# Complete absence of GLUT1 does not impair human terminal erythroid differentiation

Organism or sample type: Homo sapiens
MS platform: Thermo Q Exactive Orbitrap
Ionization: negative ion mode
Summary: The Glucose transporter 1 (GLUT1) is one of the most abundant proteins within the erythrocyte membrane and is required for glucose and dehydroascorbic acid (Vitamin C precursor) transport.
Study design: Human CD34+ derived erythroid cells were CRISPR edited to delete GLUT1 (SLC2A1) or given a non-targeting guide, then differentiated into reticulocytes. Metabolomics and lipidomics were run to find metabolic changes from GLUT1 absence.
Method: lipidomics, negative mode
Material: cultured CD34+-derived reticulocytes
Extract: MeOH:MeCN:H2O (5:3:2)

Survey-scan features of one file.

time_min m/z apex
1.41 301.145 1.7e4
1.41 139.075 1.1e4
1.41 138.066 8.9e3
1.42 306.077 1.0e5
1.42 846.422 8.8e4
1.42 168.102 4.0e4
1.42 810.530 2.8e4
1.42 346.975 2.4e4
1.42 288.182 1.8e4
1.42 177.967 1.7e4
1.42 299.026 1.6e4
1.42 211.919 1.5e4
1.42 261.150 1.4e4
1.42 315.075 1.2e4
1.42 201.076 1.0e4
1.42 894.156 1.0e4
1.42 1178.178 9.1e3
1.43 199.079 8.8e4
1.43 281.249 5.8e4
1.43 633.311 4.9e4
1.43 247.101 4.1e4
1.43 380.175 3.9e4
1.43 353.156 2.6e4
1.43 271.941 2.2e4
1.43 168.988 1.8e4
1.43 445.187 1.5e4
1.43 305.198 1.5e4
1.43 207.878 1.2e4
1.43 213.908 1.0e4
1.43 243.135 9.7e3
1.44 367.176 3.6e4
1.44 192.981 1.2e4
1.44 315.182 1.1e4
1.44 201.015 1.1e4
1.44 471.260 8.7e4
1.44 474.234 5.5e4
1.44 222.158 1.6e4
1.45 243.953 2.7e4
1.45 219.007 1.9e4
1.45 270.252 1.5e4
1.45 167.107 1.2e4
1.45 132.044 1.1e4
1.45 192.856 9.8e3
1.46 367.212 1.9e5
1.46 310.174 5.9e4
1.46 253.181 5.2e4
1.46 172.141 4.6e4
1.46 323.186 4.5e4
1.46 372.166 3.5e4
1.46 182.921 2.3e4
1.47 447.134 5.3e4
1.47 187.009 1.9e4
1.47 143.990 1.8e4
1.49 159.975 1.8e5
1.49 194.905 1.5e5
1.49 191.107 1.4e5
1.49 157.097 1.3e5
1.51 161.913 1.6e5
1.51 138.018 1.4e5
1.53 143.045 1.5e5
1.53 381.166 1.2e5
1.53 345.168 1.1e5
1.53 241.181 9.8e4
1.53 209.129 8.8e4
1.53 183.138 8.8e4
1.53 179.055 6.1e4
1.53 190.985 5.3e4
1.53 152.071 5.0e4
1.53 162.939 4.7e4
1.53 126.055 4.7e4
1.55 149.071 9.0e4
1.55 439.318 5.7e4
1.55 167.082 5.7e4
1.55 151.087 5.5e4
1.55 130.040 4.4e4
1.55 125.071 3.7e4
1.55 160.934 3.4e4
1.55 212.129 3.0e4
1.55 166.098 2.8e4
1.55 154.097 2.7e4
1.55 193.098 2.7e4
1.55 147.055 1.9e4
1.57 267.114 1.0e5
1.57 195.113 5.1e4
1.57 176.082 4.1e4
1.57 253.181 3.5e4
1.57 793.380 3.0e4
1.57 242.005 1.9e4
1.57 477.213 1.8e4
1.57 188.082 1.8e4
1.57 135.894 1.6e4
1.57 131.034 1.5e4
1.57 197.093 3.6e4
1.57 266.184 2.6e4
1.57 248.140 2.4e4
1.57 150.001 1.8e4
1.57 161.071 1.7e4
1.57 131.060 1.5e4
1.57 256.200 1.4e4
1.57 192.066 1.2e4
